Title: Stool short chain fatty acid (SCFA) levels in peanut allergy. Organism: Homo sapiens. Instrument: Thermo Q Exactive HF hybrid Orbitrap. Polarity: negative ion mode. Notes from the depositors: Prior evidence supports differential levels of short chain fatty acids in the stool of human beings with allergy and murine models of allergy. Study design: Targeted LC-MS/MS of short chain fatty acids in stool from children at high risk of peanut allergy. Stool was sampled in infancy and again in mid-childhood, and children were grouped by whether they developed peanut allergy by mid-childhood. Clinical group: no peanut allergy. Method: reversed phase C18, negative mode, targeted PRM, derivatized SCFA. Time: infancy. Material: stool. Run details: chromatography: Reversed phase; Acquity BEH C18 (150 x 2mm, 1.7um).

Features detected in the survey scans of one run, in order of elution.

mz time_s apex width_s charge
208.934 300 2.0e4 3 -
171.019 300 1.5e4 7 -
226.927 300 2.1e4 28 -
312.095 300 1.4e4 3 -
170.012 301 2.3e4 13 -
270.100 301 2.2e4 25 -
306.121 301 1.7e4 4 -
254.079 301 1.6e4 4 -
156.049 301 1.5e4 2 -
249.111 301 1.4e4 2 -
325.117 301 1.4e4 4 -
241.892 301 1.5e4 11 -
236.929 301 3.4e4 5 -
342.132 301 1.5e4 4 -
188.082 301 1.4e4 2 -
203.869 302 2.5e4 88 -
166.073 302 2.4e4 74 -
290.101 302 1.9e4 5 -
340.117 302 1.8e4 12 -
197.056 302 1.7e4 1 -
243.089 302 1.7e4 4 -
226.050 302 1.6e4 3 -
150.030 302 1.6e4 6 -
241.050 302 2.4e4 70 -
287.126 302 1.8e4 27 -
320.100 302 1.8e4 2 -
227.794 302 1.7e4 6 -
203.076 302 1.6e4 4 -
214.039 302 1.5e4 2 -
228.099 302 1.4e4 2 -
163.025 302 2.7e4 15 -
205.867 302 2.5e4 52 -
188.067 302 1.9e4 3 -
173.023 302 1.6e4 2 -
294.111 302 1.4e4 5 -
236.929 302 3.5e4 2 -
209.018 302 1.7e4 8 -
228.955 302 1.6e4 7 -
171.031 302 1.5e4 5 -
195.002 302 1.4e4 2 -
208.933 303 1.8e4 6 -
161.055 303 1.9e4 4 -
182.899 303 1.6e4 6 -
299.126 303 1.4e4 3 -
244.095 303 1.4e4 3 -
182.921 304 2.0e4 16 -
151.070 304 1.7e4 11 -
160.014 304 1.6e4 2 -
171.077 304 1.4e4 2 -
191.019 304 4.0e4 294 -
281.101 304 1.6e4 1 -
259.084 304 1.5e4 3 -
289.937 304 2.1e4 113 -
156.049 304 1.3e4 4 -
325.117 304 1.2e4 3 -
203.034 305 1.5e4 4 -
237.888 305 1.5e4 4 -
201.802 305 1.5e4 3 -
275.127 305 1.5e4 2 -
237.930 305 1.9e4 7 -
260.090 305 1.3e4 6 -
378.919 306 1.5e4 3 -
170.012 306 1.8e4 10 -
223.074 306 1.3e4 8 -
330.132 307 2.0e4 5 -
324.122 307 1.5e4 2 -
214.039 307 1.5e4 3 -
163.070 307 1.3e4 1 -
161.055 307 2.0e4 2 -
188.067 307 1.7e4 3 -
218.034 307 1.6e4 3 -
174.051 307 1.6e4 5 -
245.116 307 1.5e4 2 -
255.110 307 1.5e4 3 -
227.793 308 1.7e4 13 -
181.036 308 1.5e4 2 -
192.060 308 1.5e4 4 -
288.122 308 1.5e4 3 -
163.026 308 2.0e4 13 -
320.111 308 1.5e4 5 -
173.023 308 1.5e4 5 -
160.892 308 1.2e4 2 -
158.056 308 2.9e4 9 -
245.068 308 2.7e4 27 -
209.104 308 2.3e4 7 -
290.101 308 2.2e4 6 -
221.079 308 2.1e4 5 -
267.110 308 2.1e4 11 -
193.036 308 2.1e4 4 -
296.127 308 2.1e4 3 -
295.105 308 2.0e4 10 -
340.117 308 2.0e4 8 -
284.090 308 2.0e4 16 -
238.073 308 2.0e4 7 -
194.076 308 2.0e4 30 -
194.093 308 1.9e4 47 -
206.076 308 1.9e4 6 -
228.099 308 1.9e4 4 -
186.044 308 1.9e4 3 -
228.052 308 1.8e4 4 -
163.070 308 1.7e4 3 -
272.116 308 1.7e4 4 -
299.126 308 1.7e4 3 -
329.101 308 1.7e4 4 -
283.105 308 1.7e4 15 -
243.089 308 1.6e4 5 -
270.085 308 1.6e4 5 -
261.099 308 1.6e4 10 -
320.100 308 1.6e4 5 -
150.030 308 1.5e4 12 -
323.111 308 1.5e4 3 -
160.070 308 1.5e4 3 -
206.033 308 1.5e4 5 -
212.983 308 1.5e4 3 -
211.062 308 1.5e4 3 -
252.100 308 1.5e4 4 -
277.094 308 1.5e4 2 -
176.093 308 1.5e4 7 -
347.111 308 1.4e4 7 -
172.072 309 2.0e4 15 -
216.909 309 1.2e4 3 -
281.101 309 1.1e4 2 -
159.981 310 1.7e4 16 -
234.912 310 1.6e4 12 -
168.989 311 1.7e4 3 -
156.915 311 1.6e4 14 -
171.933 311 1.5e4 5 -
204.934 311 1.5e4 4 -
218.946 311 1.5e4 3 -
199.899 311 1.3e4 4 -
203.076 311 1.5e4 4 -
318.096 311 1.3e4 2 -
161.056 312 1.9e4 5 -
251.995 312 1.3e4 4 -
188.067 312 2.1e4 2 -
221.079 312 1.9e4 4 -
250.058 312 1.9e4 8 -
290.101 312 1.9e4 5 -
243.089 312 1.8e4 2 -
294.121 312 1.7e4 8 -
228.052 312 1.7e4 1 -
215.079 312 1.7e4 5 -
151.070 312 1.6e4 6 -
329.101 312 1.5e4 4 -
358.127 312 1.5e4 8 -
342.132 312 1.4e4 4 -
355.128 312 1.3e4 2 -
313.117 312 1.3e4 3 -
360.106 312 1.3e4 2 -
212.983 312 1.2e4 3 -
241.892 312 1.8e4 17 -
201.802 312 1.5e4 3 -
250.145 312 1.3e4 4 -
194.927 312 1.3e4 2 -
182.921 313 1.9e4 5 -
229.937 313 1.4e4 13 -
210.940 313 1.2e4 2 -
199.921 313 1.5e4 1 -
154.898 313 1.3e4 1 -
208.933 314 1.6e4 6 -
275.880 314 1.6e4 15 -
228.963 314 1.5e4 8 -
192.060 314 1.2e4 2 -
182.899 314 1.2e4 3 -
320.112 314 1.1e4 2 -
188.066 314 1.8e4 5 -
249.111 314 1.6e4 5 -
333.096 314 1.6e4 6 -
330.132 314 1.5e4 7 -
159.893 314 1.4e4 5 -
296.127 314 1.4e4 5 -
270.085 314 1.3e4 4 -
280.069 314 1.3e4 3 -
226.047 314 1.3e4 3 -
152.001 314 1.3e4 6 -
156.049 314 1.3e4 3 -
318.132 314 1.3e4 3 -
260.090 314 1.2e4 3 -
254.105 314 1.2e4 2 -
158.056 314 2.6e4 19 -
243.089 314 1.9e4 17 -
280.095 314 1.8e4 3 -
163.070 314 1.6e4 4 -
174.051 314 1.5e4 7 -
275.126 314 1.4e4 3 -
238.073 314 1.3e4 2 -
284.100 314 1.3e4 2 -
173.023 314 1.2e4 7 -
272.116 314 1.5e4 4 -
171.077 314 1.5e4 2 -
339.132 315 1.3e4 5 -
210.940 315 1.6e4 3 -
304.117 316 1.4e4 2 -
233.985 316 1.1e4 2 -
204.934 316 1.8e4 11 -
237.930 316 1.7e4 14 -
378.919 316 1.6e4 7 -
261.099 316 1.8e4 3 -
193.036 316 1.8e4 4 -
211.062 316 1.4e4 7 -
